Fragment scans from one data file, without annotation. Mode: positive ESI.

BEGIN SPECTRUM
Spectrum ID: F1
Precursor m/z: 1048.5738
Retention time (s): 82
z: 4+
3360.463  1.000
2950.142  0.966
1804.604  0.902
460.618  0.775
302.873  0.595
298.447  0.590
364.967  0.552
END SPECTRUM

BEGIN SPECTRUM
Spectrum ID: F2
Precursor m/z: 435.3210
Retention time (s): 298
113.958  1.000
422.268  0.974
58.968  0.791
62.912  0.719
58.077  0.688
END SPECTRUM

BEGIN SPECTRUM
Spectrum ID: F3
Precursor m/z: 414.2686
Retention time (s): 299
120.966  1.000
414.270  0.357
218.942  0.143
302.143  0.094
380.097  0.089
303.192  0.080
322.842  0.079
112.868  0.071
92.919  0.069
101.136  0.067
END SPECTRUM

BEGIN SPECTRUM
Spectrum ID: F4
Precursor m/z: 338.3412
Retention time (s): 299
142.948  1.000
338.339  0.369
303.302  0.129
270.189  0.118
82.101  0.111
188.115  0.111
63.943  0.106
213.193  0.106
51.944  0.079
END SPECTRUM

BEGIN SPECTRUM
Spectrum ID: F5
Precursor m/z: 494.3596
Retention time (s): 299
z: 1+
322.344  1.000
494.356  0.718
476.351  0.477
454.983  0.296
430.940  0.287
111.041  0.261
END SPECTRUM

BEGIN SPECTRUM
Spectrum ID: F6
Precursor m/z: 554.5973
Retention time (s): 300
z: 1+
268.299  1.000
554.596  0.269
341.352  0.157
303.188  0.121
294.985  0.117
161.110  0.114
67.960  0.095
END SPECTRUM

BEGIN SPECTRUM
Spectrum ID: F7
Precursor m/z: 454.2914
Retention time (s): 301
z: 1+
413.265  1.000
301.141  0.056
END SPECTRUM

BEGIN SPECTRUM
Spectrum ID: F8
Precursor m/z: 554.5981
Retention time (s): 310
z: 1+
268.298  1.000
554.595  0.365
345.839  0.124
513.447  0.119
133.062  0.115
323.260  0.113
66.941  0.106
79.005  0.104
60.922  0.088
END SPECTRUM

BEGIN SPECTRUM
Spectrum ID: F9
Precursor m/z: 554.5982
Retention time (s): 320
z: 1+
268.299  1.000
554.594  0.287
321.943  0.120
304.943  0.116
342.936  0.113
287.305  0.113
332.971  0.104
69.898  0.080
END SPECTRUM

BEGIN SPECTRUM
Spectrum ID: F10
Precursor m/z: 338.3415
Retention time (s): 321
142.948  1.000
338.340  0.471
97.101  0.117
285.982  0.089
167.932  0.085
158.137  0.083
65.001  0.080
END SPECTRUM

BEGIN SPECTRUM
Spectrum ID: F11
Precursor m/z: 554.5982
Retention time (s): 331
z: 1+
268.299  1.000
554.592  0.226
491.102  0.128
406.954  0.112
243.273  0.107
59.987  0.088
END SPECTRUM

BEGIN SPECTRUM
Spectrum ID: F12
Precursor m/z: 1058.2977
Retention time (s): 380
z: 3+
1502.514  1.000
300.105  0.699
262.703  0.694
END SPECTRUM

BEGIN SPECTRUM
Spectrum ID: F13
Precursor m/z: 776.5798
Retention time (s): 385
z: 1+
184.073  1.000
776.576  0.073
86.523  0.065
736.375  0.059
91.293  0.058
444.571  0.055
141.596  0.049
102.659  0.048
117.198  0.048
119.183  0.045
END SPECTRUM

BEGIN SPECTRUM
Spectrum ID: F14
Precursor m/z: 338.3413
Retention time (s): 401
142.948  1.000
338.341  0.195
242.281  0.064
106.938  0.046
56.056  0.040
52.051  0.038
END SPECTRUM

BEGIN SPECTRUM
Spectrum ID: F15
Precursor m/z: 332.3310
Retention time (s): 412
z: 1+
332.329  1.000
149.059  0.306
273.983  0.083
308.030  0.079
55.985  0.061
109.929  0.061
81.995  0.060
92.922  0.060
END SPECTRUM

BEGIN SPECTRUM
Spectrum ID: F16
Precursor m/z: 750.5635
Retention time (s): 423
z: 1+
184.073  1.000
750.558  0.103
136.331  0.049
253.911  0.049
125.178  0.048
119.425  0.045
97.652  0.044
58.791  0.042
64.418  0.039
63.843  0.036
END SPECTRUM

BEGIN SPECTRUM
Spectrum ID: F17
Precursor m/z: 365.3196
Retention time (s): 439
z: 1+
365.319  1.000
226.233  0.084
159.825  0.068
85.038  0.067
94.859  0.062
53.980  0.045
END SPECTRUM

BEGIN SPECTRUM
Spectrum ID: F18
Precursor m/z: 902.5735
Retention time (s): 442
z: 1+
625.517  1.000
91.295  0.151
173.802  0.098
388.483  0.093
260.528  0.086
156.536  0.086
172.279  0.085
269.398  0.080
67.436  0.080
END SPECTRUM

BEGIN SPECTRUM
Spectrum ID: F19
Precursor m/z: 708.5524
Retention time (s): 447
184.073  1.000
218.942  0.726
120.966  0.389
708.542  0.144
612.219  0.120
531.236  0.119
479.842  0.109
119.883  0.103
619.821  0.102
351.674  0.098
END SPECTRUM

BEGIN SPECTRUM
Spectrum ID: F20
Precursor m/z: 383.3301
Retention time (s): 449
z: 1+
383.329  1.000
365.317  0.515
197.665  0.197
211.150  0.192
68.262  0.190
231.683  0.181
379.648  0.172
85.307  0.158
END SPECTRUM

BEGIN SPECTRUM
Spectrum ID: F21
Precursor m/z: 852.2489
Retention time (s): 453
575.500  1.000
355.071  0.753
357.066  0.406
429.086  0.314
356.068  0.308
359.024  0.245
299.062  0.184
574.973  0.174
251.005  0.160
176.154  0.151
END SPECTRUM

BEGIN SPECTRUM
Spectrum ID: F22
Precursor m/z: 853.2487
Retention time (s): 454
355.069  1.000
576.503  0.720
356.072  0.622
358.064  0.528
357.067  0.507
318.961  0.489
306.024  0.465
575.656  0.454
239.950  0.411
END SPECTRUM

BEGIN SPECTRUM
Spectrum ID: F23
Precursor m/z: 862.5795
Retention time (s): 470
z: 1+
585.522  1.000
71.085  0.196
288.294  0.171
88.339  0.164
64.451  0.160
66.760  0.137
END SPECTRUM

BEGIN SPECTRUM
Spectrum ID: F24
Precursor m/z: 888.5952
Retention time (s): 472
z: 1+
611.534  1.000
261.761  0.155
85.101  0.146
173.114  0.123
89.062  0.121
321.126  0.121
100.123  0.115
67.900  0.113
END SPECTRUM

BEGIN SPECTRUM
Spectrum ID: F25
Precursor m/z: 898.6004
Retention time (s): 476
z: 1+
381.299  1.000
621.538  0.151
367.697  0.141
893.880  0.134
288.016  0.126
163.168  0.125
830.104  0.123
358.870  0.113
175.116  0.113
111.874  0.107
END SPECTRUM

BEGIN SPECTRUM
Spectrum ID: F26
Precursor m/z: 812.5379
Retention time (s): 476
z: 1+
627.534  1.000
679.680  0.139
288.085  0.131
256.109  0.126
368.182  0.123
89.968  0.116
271.723  0.114
196.226  0.110
END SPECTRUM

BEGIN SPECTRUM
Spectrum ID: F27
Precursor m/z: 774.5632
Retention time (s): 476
184.073  1.000
589.519  0.708
774.556  0.217
496.337  0.193
382.863  0.130
104.107  0.081
522.352  0.077
337.200  0.066
426.215  0.066
599.125  0.051
END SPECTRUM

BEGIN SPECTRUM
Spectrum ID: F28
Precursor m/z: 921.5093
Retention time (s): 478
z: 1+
725.550  1.000
666.476  0.343
311.978  0.192
288.351  0.177
177.053  0.176
262.249  0.168
84.033  0.149
92.894  0.147
END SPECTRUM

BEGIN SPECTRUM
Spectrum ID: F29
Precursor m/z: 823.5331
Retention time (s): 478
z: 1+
725.558  1.000
666.478  0.703
542.486  0.632
815.994  0.281
204.935  0.223
218.944  0.222
266.122  0.216
299.934  0.204
86.096  0.201
549.299  0.200
END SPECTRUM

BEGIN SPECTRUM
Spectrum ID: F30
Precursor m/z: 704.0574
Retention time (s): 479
184.073  1.000
185.076  0.095
END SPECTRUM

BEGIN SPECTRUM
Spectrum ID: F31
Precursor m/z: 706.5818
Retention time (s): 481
184.073  1.000
185.076  0.066
186.077  0.052
END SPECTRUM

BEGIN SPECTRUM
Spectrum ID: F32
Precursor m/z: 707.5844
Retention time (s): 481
184.073  1.000
185.076  0.148
END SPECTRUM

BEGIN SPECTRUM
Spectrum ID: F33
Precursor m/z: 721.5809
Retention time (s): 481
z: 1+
184.073  1.000
418.190  0.039
172.100  0.038
263.159  0.038
154.049  0.034
229.202  0.034
END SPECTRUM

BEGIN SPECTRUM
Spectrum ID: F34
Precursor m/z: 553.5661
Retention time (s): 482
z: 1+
553.564  1.000
252.267  0.089
340.319  0.059
341.985  0.048
461.295  0.047
285.751  0.046
219.248  0.046
482.151  0.046
511.401  0.044
159.071  0.040
END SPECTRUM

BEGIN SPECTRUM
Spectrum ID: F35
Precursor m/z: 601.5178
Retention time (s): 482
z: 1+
183.148  1.000
414.683  0.977
91.941  0.871
105.954  0.851
129.048  0.831
END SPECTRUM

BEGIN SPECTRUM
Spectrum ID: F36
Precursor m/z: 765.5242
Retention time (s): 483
184.073  1.000
624.504  0.138
185.077  0.110
680.311  0.041
494.458  0.038
350.776  0.036
365.696  0.036
314.322  0.033
END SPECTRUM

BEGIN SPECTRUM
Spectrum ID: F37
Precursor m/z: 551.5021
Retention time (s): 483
551.502  1.000
384.075  0.391
274.281  0.374
219.842  0.373
164.068  0.340
222.089  0.338
111.958  0.330
63.894  0.289
71.990  0.269
END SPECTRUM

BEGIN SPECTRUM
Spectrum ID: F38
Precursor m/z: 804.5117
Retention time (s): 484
184.073  1.000
706.533  0.254
772.148  0.055
272.231  0.045
442.884  0.045
315.122  0.043
END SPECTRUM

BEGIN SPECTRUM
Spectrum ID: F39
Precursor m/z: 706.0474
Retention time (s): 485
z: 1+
184.073  1.000
END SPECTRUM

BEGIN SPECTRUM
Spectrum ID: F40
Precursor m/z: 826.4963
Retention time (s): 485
728.514  1.000
184.073  0.370
345.050  0.359
727.872  0.318
74.909  0.291
136.106  0.267
183.213  0.263
193.982  0.259
174.866  0.249
77.095  0.223
END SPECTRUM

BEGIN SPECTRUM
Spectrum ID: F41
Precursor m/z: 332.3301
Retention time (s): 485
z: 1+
332.330  1.000
149.059  0.303
153.011  0.066
91.054  0.063
133.098  0.050
END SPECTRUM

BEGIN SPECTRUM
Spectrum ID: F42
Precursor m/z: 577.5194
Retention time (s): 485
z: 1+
577.514  1.000
259.115  0.399
546.356  0.374
329.052  0.358
73.072  0.337
150.032  0.301
72.964  0.287
57.015  0.268
END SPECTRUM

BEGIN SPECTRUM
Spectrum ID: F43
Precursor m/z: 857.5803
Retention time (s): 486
580.528  1.000
578.522  0.593
579.523  0.406
755.118  0.153
127.145  0.122
92.883  0.113
149.920  0.108
END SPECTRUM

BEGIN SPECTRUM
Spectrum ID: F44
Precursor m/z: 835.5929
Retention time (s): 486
184.073  1.000
185.075  0.342
186.079  0.208
703.445  0.152
355.011  0.133
494.013  0.133
280.006  0.120
88.907  0.108
END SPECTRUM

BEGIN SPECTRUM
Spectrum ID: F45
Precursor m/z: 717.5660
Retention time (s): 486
184.073  1.000
519.492  0.288
264.267  0.261
265.272  0.176
146.981  0.130
669.443  0.120
646.601  0.093
292.206  0.084
133.079  0.084
86.096  0.079
END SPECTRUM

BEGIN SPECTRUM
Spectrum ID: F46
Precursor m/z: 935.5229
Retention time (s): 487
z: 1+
577.517  1.000
835.912  0.203
918.293  0.199
331.065  0.193
767.951  0.182
335.241  0.174
275.185  0.153
147.053  0.149
END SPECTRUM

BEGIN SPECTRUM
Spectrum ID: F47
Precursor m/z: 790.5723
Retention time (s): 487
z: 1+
184.073  1.000
790.573  0.070
134.180  0.045
127.107  0.043
139.036  0.043
END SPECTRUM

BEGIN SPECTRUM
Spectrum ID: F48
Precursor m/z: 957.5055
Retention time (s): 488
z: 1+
283.019  1.000
859.523  0.426
577.518  0.240
581.903  0.240
636.236  0.224
172.090  0.209
END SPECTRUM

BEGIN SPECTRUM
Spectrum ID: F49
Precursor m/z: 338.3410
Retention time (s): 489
142.947  1.000
338.341  0.630
314.498  0.203
192.507  0.178
61.390  0.160
133.587  0.159
79.151  0.158
75.749  0.157
72.174  0.142
56.777  0.131
END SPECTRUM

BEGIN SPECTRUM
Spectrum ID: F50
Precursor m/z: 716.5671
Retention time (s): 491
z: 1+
184.073  1.000
264.267  0.992
518.494  0.786
536.499  0.325
658.413  0.233
267.135  0.214
267.105  0.189
319.838  0.188
349.031  0.162
141.035  0.159
END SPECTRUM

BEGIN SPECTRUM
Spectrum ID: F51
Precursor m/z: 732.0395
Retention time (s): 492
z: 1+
184.073  1.000
END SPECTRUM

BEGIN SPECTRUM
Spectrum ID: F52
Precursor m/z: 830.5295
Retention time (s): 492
184.073  1.000
732.544  0.141
208.785  0.038
59.009  0.033
83.103  0.030
END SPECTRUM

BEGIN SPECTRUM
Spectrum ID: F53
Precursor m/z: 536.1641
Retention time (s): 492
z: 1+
299.061  1.000
415.035  0.357
503.105  0.200
167.055  0.166
359.028  0.160
281.050  0.139
149.045  0.117
239.095  0.077
221.084  0.055
223.063  0.053
END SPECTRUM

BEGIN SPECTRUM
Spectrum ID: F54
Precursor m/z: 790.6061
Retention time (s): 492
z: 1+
184.073  1.000
732.549  0.127
763.687  0.062
466.534  0.058
297.365  0.057
383.306  0.055
348.105  0.050
80.897  0.046
83.902  0.043
56.941  0.041
END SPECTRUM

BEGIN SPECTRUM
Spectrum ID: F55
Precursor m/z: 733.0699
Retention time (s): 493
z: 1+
184.073  1.000
185.076  0.103
END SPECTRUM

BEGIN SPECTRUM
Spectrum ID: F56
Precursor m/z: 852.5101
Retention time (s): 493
754.526  1.000
695.454  0.651
571.467  0.546
146.981  0.284
793.587  0.280
472.751  0.260
181.084  0.248
549.234  0.243
297.021  0.227
306.033  0.214
END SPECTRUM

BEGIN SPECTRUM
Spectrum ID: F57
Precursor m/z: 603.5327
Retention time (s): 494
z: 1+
603.531  1.000
204.902  0.593
61.030  0.563
352.382  0.554
80.098  0.544
84.019  0.463
END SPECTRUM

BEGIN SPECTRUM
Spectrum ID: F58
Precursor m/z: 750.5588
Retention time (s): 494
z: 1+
184.073  1.000
750.551  0.283
279.124  0.076
82.044  0.075
416.088  0.074
END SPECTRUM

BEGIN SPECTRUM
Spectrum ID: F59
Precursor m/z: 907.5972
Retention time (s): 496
630.540  1.000
629.536  0.432
628.534  0.405
341.299  0.296
845.438  0.287
343.310  0.267
242.913  0.226
454.254  0.226
115.980  0.219
353.999  0.218
END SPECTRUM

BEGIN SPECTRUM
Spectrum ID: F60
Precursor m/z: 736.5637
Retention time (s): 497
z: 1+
184.072  1.000
186.077  0.473
185.076  0.381
736.565  0.142
114.150  0.081
150.830  0.079
309.369  0.078
247.003  0.069
END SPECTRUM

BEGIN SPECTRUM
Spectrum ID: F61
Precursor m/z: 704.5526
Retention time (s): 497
184.073  1.000
185.077  0.063
704.557  0.056
END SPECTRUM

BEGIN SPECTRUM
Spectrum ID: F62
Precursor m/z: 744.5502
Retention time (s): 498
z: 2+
184.073  1.000
744.544  0.225
482.480  0.099
1170.396  0.087
1058.684  0.083
747.133  0.078
326.196  0.076
182.220  0.073
END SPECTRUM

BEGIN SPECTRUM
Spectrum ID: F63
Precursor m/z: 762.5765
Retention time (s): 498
577.517  1.000
184.073  0.110
186.077  0.058
185.076  0.054
95.085  0.033
END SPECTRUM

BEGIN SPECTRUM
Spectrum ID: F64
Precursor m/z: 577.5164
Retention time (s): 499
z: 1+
84.578  1.000
349.329  0.963
76.906  0.918
162.823  0.894
91.294  0.866
123.202  0.858
55.711  0.856
68.736  0.822
END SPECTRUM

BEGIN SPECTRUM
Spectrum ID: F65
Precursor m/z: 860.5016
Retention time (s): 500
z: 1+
577.516  1.000
647.846  0.118
283.017  0.111
566.580  0.096
261.315  0.084
60.969  0.083
124.918  0.079
88.012  0.078
121.838  0.071
END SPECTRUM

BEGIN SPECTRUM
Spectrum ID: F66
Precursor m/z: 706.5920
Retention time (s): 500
184.073  1.000
185.076  0.067
END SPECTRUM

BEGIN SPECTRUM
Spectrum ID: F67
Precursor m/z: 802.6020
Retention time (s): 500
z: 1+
184.073  1.000
758.572  0.110
440.786  0.085
299.136  0.072
614.333  0.070
351.812  0.066
72.976  0.064
210.877  0.063
119.122  0.057
END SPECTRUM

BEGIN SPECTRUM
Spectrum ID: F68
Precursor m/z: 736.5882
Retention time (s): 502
184.073  1.000
736.580  0.111
186.078  0.070
185.077  0.065
END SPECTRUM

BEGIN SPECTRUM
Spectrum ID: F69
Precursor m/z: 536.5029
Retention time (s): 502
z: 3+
262.252  1.000
518.492  0.780
280.263  0.128
500.483  0.120
299.061  0.117
250.252  0.117
262.278  0.076
1311.045  0.062
985.921  0.059
298.490  0.046
END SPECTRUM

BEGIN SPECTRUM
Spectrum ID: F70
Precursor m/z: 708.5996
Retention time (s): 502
184.073  1.000
185.076  0.494
186.077  0.290
218.942  0.158
120.966  0.073
335.077  0.071
339.786  0.069
664.621  0.068
478.537  0.064
348.019  0.063
END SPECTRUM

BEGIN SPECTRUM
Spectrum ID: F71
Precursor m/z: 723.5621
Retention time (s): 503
184.073  1.000
185.076  0.367
723.558  0.363
186.077  0.200
360.260  0.159
359.258  0.124
687.231  0.075
330.255  0.071
79.054  0.058
50.959  0.057
END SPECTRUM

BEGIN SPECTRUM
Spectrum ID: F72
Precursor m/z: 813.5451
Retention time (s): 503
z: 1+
628.537  1.000
341.306  0.196
761.536  0.153
200.067  0.146
192.033  0.137
355.246  0.135
342.301  0.123
85.948  0.119
END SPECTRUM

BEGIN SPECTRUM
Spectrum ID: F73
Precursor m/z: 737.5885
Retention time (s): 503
184.073  1.000
185.076  0.120
737.580  0.065
541.228  0.055
443.707  0.054
298.054  0.048
269.826  0.048
85.019  0.039
END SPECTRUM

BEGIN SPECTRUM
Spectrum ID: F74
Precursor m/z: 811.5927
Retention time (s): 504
184.073  1.000
185.077  0.389
186.078  0.191
207.997  0.106
811.584  0.088
600.114  0.078
653.168  0.073
412.236  0.066
126.127  0.060
65.959  0.046
END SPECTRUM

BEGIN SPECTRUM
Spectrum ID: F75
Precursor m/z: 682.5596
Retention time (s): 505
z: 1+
264.268  1.000
646.328  0.877
316.843  0.733
543.375  0.712
404.472  0.683
347.397  0.666
165.150  0.651
230.106  0.636
103.991  0.583
213.776  0.579
END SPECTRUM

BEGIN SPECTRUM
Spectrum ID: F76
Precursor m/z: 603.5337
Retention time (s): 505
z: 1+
603.536  1.000
137.837  0.683
475.945  0.600
200.327  0.576
89.204  0.574
102.552  0.548
78.777  0.440
67.458  0.417
END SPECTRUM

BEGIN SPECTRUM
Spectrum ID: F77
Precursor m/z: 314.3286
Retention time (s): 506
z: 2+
91.295  1.000
102.968  0.857
167.119  0.850
140.117  0.785
116.287  0.773
112.183  0.770
56.056  0.711
96.463  0.710
100.928  0.705
82.248  0.697
END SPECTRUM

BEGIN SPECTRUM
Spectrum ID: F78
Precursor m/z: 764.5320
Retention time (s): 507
184.073  1.000
579.526  0.342
578.523  0.070
412.276  0.052
501.236  0.049
632.689  0.048
END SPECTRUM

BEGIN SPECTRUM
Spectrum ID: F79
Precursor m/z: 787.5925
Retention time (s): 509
184.073  1.000
185.076  0.366
186.078  0.162
787.586  0.097
305.777  0.087
556.097  0.084
518.294  0.082
517.367  0.080
119.889  0.077
293.276  0.076
END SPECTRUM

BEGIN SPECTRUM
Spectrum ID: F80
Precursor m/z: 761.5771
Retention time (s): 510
184.073  1.000
185.076  0.379
186.077  0.281
761.581  0.132
187.080  0.037
END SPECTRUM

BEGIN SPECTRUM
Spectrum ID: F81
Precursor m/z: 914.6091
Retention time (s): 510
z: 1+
637.550  1.000
85.101  0.380
480.667  0.378
277.097  0.352
635.903  0.337
623.405  0.316
71.085  0.304
291.006  0.301
581.753  0.291
176.796  0.278
END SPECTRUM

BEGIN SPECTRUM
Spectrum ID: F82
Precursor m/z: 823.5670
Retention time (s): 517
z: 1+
184.073  1.000
563.536  0.732
719.939  0.242
185.075  0.212
727.258  0.209
565.356  0.196
270.259  0.188
358.173  0.176
341.177  0.168
68.985  0.167
END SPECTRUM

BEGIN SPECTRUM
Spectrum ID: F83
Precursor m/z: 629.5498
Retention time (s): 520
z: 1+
629.542  1.000
230.272  0.496
220.225  0.490
335.300  0.487
76.090  0.454
168.112  0.427
END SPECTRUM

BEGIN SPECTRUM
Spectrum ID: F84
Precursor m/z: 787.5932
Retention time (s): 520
184.073  1.000
185.076  0.374
186.077  0.242
787.586  0.075
251.033  0.041
121.914  0.036
END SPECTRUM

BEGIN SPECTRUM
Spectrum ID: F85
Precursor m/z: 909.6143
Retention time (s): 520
632.556  1.000
630.551  0.580
631.555  0.472
897.282  0.287
541.292  0.267
133.156  0.236
145.955  0.227
76.107  0.219
END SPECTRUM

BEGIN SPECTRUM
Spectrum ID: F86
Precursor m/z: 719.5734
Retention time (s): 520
184.073  1.000
185.077  0.174
719.570  0.104
186.078  0.050
275.282  0.035
455.884  0.034
619.931  0.033
438.964  0.033
278.757  0.033
303.928  0.033
END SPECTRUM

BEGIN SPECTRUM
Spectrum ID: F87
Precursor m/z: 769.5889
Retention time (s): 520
184.073  1.000
146.981  0.228
185.077  0.157
586.484  0.134
710.480  0.117
628.523  0.083
574.646  0.066
633.838  0.066
199.104  0.053
381.739  0.053
END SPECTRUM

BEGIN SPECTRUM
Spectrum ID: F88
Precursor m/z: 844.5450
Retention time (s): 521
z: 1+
184.073  1.000
746.568  0.127
670.031  0.065
142.107  0.063
341.254  0.062
59.981  0.051
72.036  0.044
END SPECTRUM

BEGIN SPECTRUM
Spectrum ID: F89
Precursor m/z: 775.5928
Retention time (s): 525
184.073  1.000
185.076  0.378
386.274  0.283
385.271  0.216
186.078  0.212
775.590  0.091
391.281  0.076
740.198  0.065
390.274  0.062
180.910  0.059
END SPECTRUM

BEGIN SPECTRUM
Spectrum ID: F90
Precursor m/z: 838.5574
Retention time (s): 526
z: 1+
653.549  1.000
123.804  0.113
270.593  0.108
72.617  0.104
87.734  0.102
93.649  0.099
83.845  0.095
70.045  0.091
END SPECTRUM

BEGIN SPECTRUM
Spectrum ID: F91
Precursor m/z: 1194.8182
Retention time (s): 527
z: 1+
729.285  1.000
731.407  0.868
1060.703  0.623
663.153  0.521
693.648  0.512
563.220  0.501
860.995  0.466
873.201  0.443
772.033  0.431
148.177  0.424
END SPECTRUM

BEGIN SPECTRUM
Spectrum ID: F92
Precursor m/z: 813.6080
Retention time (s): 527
184.073  1.000
186.077  0.281
185.076  0.231
733.792  0.123
309.316  0.109
405.100  0.104
311.371  0.101
295.251  0.097
150.924  0.086
END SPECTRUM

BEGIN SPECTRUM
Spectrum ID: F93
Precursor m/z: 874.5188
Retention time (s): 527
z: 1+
591.534  1.000
420.223  0.169
708.492  0.143
287.919  0.125
END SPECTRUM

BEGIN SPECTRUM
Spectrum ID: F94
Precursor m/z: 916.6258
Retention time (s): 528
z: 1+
639.574  1.000
368.013  0.201
148.808  0.188
626.383  0.182
334.335  0.149
76.994  0.140
73.879  0.130
END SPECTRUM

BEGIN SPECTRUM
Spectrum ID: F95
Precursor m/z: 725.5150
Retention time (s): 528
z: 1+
725.512  1.000
518.854  0.166
514.661  0.146
571.936  0.144
429.406  0.143
270.719  0.137
468.557  0.137
181.875  0.134
120.965  0.131
95.882  0.131
END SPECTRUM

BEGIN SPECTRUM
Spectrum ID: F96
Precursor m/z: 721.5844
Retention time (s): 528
184.073  1.000
524.475  0.391
185.076  0.385
313.272  0.283
186.078  0.249
285.241  0.204
314.275  0.198
286.244  0.178
523.464  0.052
563.550  0.044
END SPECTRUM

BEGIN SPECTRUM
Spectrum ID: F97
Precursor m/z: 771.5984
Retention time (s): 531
184.072  1.000
185.076  0.317
186.078  0.189
169.898  0.052
END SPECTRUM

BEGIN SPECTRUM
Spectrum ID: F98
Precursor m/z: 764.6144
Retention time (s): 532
184.073  1.000
764.610  0.108
705.485  0.075
180.828  0.054
472.661  0.052
END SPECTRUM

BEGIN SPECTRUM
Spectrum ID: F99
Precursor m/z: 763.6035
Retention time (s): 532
184.073  1.000
763.593  0.284
185.077  0.228
236.036  0.099
665.748  0.096
336.863  0.090
518.001  0.090
572.484  0.087
293.733  0.086
128.884  0.076
END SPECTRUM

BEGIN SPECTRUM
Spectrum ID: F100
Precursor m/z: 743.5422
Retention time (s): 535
184.073  1.000
185.076  0.147
602.520  0.099
END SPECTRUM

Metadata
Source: Homo sapiens
MS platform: Thermo Q Exactive Orbitrap
Preparation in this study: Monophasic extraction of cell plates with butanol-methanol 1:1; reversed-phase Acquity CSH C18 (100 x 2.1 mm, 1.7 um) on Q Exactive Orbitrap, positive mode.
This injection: strain: CWR22res; genotype: THEM6 overexpression; material: prostate cancer cells; extract: butanol-methanol 1:1; condition: CWR22res_T6_OE
Study: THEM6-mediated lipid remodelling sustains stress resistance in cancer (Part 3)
